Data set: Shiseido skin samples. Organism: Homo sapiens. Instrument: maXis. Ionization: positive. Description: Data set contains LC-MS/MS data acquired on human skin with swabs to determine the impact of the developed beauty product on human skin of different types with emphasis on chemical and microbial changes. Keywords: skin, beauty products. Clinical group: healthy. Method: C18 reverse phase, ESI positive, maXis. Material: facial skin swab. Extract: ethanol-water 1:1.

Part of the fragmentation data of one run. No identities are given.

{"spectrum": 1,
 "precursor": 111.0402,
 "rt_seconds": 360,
 "mz_values": [90.524, 91.418, 97.028, 99.531, 108.536],
 "intensity_values": [48, 25, 59, 100, 37]}

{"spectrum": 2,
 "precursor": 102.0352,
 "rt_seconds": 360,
 "mz_values": [79.019, 81.013, 84.960, 88.025, 89.079, 91.025, 97.028, 98.030],
 "intensity_values": [23, 23, 100, 89, 2, 20, 51, 31]}

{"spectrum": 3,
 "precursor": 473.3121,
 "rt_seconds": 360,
 "mz_values": [119.092, 188.103, 190.973, 193.063, 226.156, 305.124, 316.908, 324.235, 331.217, 350.246, 393.160, 411.175, 471.402, 473.311],
 "intensity_values": [5, 5, 6, 4, 5, 5, 5, 5, 8, 5, 5, 23, 6, 100]}

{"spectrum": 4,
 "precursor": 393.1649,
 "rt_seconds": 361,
 "mz_values": [155.083, 225.160, 241.149, 243.160, 261.178, 268.153, 277.090, 287.188, 305.198, 319.865, 331.216, 333.037, 349.226, 391.251],
 "intensity_values": [16, 30, 19, 33, 67, 19, 15, 71, 22, 15, 100, 29, 48, 36]}

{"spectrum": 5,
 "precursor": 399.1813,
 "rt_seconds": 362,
 "mz_values": [98.980, 167.045, 195.095, 212.954, 285.825, 310.900, 334.206, 341.056, 381.164, 388.033, 396.888, 397.192, 397.296, 399.179],
 "intensity_values": [4, 4, 4, 4, 4, 7, 5, 4, 4, 4, 4, 5, 11, 100]}

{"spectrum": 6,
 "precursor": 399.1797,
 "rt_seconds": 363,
 "mz_values": [85.030, 93.070, 142.939, 232.937, 283.264, 292.896, 331.223, 357.879, 365.157, 370.880, 376.156, 381.011, 381.160, 399.180],
 "intensity_values": [9, 9, 9, 9, 9, 10, 9, 12, 10, 13, 9, 10, 19, 100]}

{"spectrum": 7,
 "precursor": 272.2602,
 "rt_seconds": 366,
 "mz_values": [95.083, 163.147, 167.144, 173.119, 175.932, 225.899, 226.895, 232.925, 239.934, 248.142, 256.204, 262.920, 268.992, 270.319],
 "intensity_values": [17, 19, 15, 18, 21, 19, 16, 21, 28, 19, 17, 24, 17, 100]}

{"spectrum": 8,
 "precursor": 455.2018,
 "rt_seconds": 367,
 "mz_values": [225.151, 243.167, 244.169, 261.175, 279.182, 287.187, 331.213, 375.238, 376.247, 426.831, 437.189, 438.193, 439.198, 455.197],
 "intensity_values": [5, 16, 5, 11, 6, 12, 11, 20, 9, 5, 100, 11, 4, 30]}

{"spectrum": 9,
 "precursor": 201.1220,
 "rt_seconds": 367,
 "mz_values": [95.090, 97.991, 109.104, 137.132, 139.098, 154.000, 155.012, 164.932, 168.020, 182.985, 191.041, 191.058, 193.193],
 "intensity_values": [89, 14, 22, 28, 46, 45, 25, 42, 100, 51, 34, 43, 28]}

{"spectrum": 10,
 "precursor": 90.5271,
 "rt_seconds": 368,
 "mz_values": [79.015, 81.522, 88.024, 88.521],
 "intensity_values": [6, 20, 100, 24]}

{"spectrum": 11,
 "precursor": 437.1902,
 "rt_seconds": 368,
 "mz_values": [225.154, 243.162, 259.156, 261.172, 287.188, 305.199, 313.215, 331.214, 357.233, 359.265, 375.241, 376.243, 435.276, 437.189],
 "intensity_values": [10, 14, 4, 11, 11, 6, 4, 9, 4, 4, 30, 7, 3, 100]}

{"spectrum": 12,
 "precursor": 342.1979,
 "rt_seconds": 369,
 "mz_values": [134.082, 163.076, 237.876, 275.859, 278.135, 296.284, 298.204, 302.208, 316.216, 321.147, 324.177, 331.211, 340.172, 342.196],
 "intensity_values": [24, 19, 29, 27, 19, 20, 29, 26, 36, 20, 26, 20, 47, 100]}

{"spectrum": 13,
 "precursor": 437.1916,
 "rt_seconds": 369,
 "mz_values": [225.153, 241.146, 243.163, 259.164, 261.174, 287.192, 305.198, 313.207, 331.216, 349.222, 357.229, 375.243, 426.841, 437.186],
 "intensity_values": [4, 8, 7, 6, 12, 17, 6, 5, 11, 7, 6, 39, 7, 100]}

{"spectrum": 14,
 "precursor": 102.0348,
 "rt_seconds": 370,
 "mz_values": [79.018, 84.960, 88.025, 97.029, 100.029],
 "intensity_values": [18, 41, 100, 30, 14]}

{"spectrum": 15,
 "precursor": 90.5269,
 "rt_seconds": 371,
 "mz_values": [79.016, 80.315, 88.024],
 "intensity_values": [24, 16, 100]}

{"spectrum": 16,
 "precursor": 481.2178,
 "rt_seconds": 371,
 "mz_values": [181.040, 225.152, 241.148, 243.163, 261.174, 287.187, 331.214, 357.239, 375.237, 376.246, 399.237, 401.261, 419.266, 481.214],
 "intensity_values": [3, 8, 3, 8, 10, 7, 6, 4, 7, 4, 4, 7, 20, 100]}

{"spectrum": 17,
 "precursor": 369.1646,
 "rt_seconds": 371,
 "mz_values": [136.921, 154.937, 172.943, 190.953, 202.953, 208.967, 211.958, 261.997, 264.839, 321.125, 351.148, 361.817, 367.074, 369.165],
 "intensity_values": [9, 17, 18, 51, 19, 19, 10, 9, 12, 11, 17, 9, 10, 100]}

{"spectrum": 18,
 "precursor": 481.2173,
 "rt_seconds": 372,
 "mz_values": [225.153, 241.147, 243.162, 259.157, 261.176, 279.183, 287.190, 331.214, 357.225, 375.245, 401.257, 402.263, 419.269, 481.214],
 "intensity_values": [4, 3, 6, 3, 4, 3, 4, 6, 4, 8, 7, 3, 10, 100]}

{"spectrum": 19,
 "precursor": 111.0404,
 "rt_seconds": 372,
 "mz_values": [77.998, 88.024, 92.950, 97.031, 99.010, 100.016],
 "intensity_values": [70, 100, 55, 100, 81, 91]}

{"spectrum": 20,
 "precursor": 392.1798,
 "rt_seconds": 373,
 "mz_values": [95.087, 172.940, 190.952, 190.995, 192.879, 208.961, 289.202, 323.182, 345.197, 369.160, 370.156, 371.172, 374.166, 387.169],
 "intensity_values": [18, 17, 48, 20, 24, 32, 17, 17, 21, 100, 28, 18, 19, 41]}

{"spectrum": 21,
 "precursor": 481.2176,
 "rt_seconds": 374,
 "mz_values": [181.036, 243.154, 243.170, 261.173, 269.175, 287.190, 305.196, 331.215, 349.226, 401.259, 402.265, 419.266, 479.336, 481.214],
 "intensity_values": [5, 7, 8, 15, 5, 7, 8, 8, 6, 6, 5, 20, 4, 100]}

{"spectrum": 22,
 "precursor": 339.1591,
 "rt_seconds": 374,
 "mz_values": [79.009, 142.938, 202.932, 234.091, 235.054, 256.876, 274.852, 285.941, 309.910, 310.910, 319.193, 337.110, 337.197, 339.158],
 "intensity_values": [12, 20, 18, 14, 14, 16, 20, 13, 7, 10, 9, 29, 16, 100]}

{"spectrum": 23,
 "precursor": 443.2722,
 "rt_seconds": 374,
 "mz_values": [159.032, 244.918, 247.868, 280.927, 293.011, 324.814, 363.311, 364.320, 365.308, 368.375, 382.260, 394.857, 401.190, 430.887],
 "intensity_values": [17, 19, 17, 25, 20, 24, 100, 51, 17, 18, 26, 21, 27, 19]}

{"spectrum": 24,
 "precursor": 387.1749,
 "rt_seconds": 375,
 "mz_values": [154.929, 192.953, 236.087, 245.142, 253.195, 271.922, 298.837, 302.875, 310.831, 348.146, 352.875, 369.160, 370.167, 370.879],
 "intensity_values": [17, 11, 9, 8, 8, 14, 8, 9, 9, 8, 9, 100, 37, 10]}

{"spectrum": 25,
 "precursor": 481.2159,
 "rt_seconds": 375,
 "mz_values": [133.092, 227.198, 241.140, 249.069, 261.171, 269.177, 287.028, 302.199, 331.212, 375.258, 384.879, 419.275, 447.214, 481.212],
 "intensity_values": [8, 10, 11, 9, 7, 8, 7, 7, 10, 12, 7, 11, 8, 100]}

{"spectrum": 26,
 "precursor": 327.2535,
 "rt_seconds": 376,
 "mz_values": [151.076, 167.105, 170.988, 185.119, 217.196, 226.094, 266.951, 270.851, 272.883, 293.164, 305.188, 310.894, 325.281, 327.251],
 "intensity_values": [4, 5, 4, 6, 8, 4, 4, 5, 11, 5, 5, 4, 5, 100]}

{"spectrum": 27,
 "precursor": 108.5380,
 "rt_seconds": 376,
 "mz_values": [79.018, 88.026, 89.962, 91.027],
 "intensity_values": [85, 67, 64, 100]}

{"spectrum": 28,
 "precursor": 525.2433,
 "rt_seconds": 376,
 "mz_values": [207.054, 233.072, 243.162, 261.174, 287.188, 313.206, 331.217, 349.232, 375.238, 401.257, 419.268, 445.283, 446.284, 525.240],
 "intensity_values": [5, 12, 5, 7, 6, 5, 6, 4, 5, 5, 11, 20, 4, 100]}

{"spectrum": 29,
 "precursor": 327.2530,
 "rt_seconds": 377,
 "mz_values": [183.171, 217.204, 236.877, 254.869, 257.137, 275.073, 290.900, 293.166, 308.920, 310.318, 312.158, 325.113, 325.275, 327.249],
 "intensity_values": [7, 8, 6, 6, 4, 6, 6, 6, 8, 6, 9, 6, 6, 100]}

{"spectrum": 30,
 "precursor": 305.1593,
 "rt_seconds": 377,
 "mz_values": [95.089, 108.092, 214.047, 239.081, 240.902, 246.904, 257.138, 277.156, 285.278, 289.104, 293.160, 303.134, 303.185, 305.158],
 "intensity_values": [7, 1, 7, 5, 8, 5, 4, 6, 3, 3, 11, 8, 5, 100]}
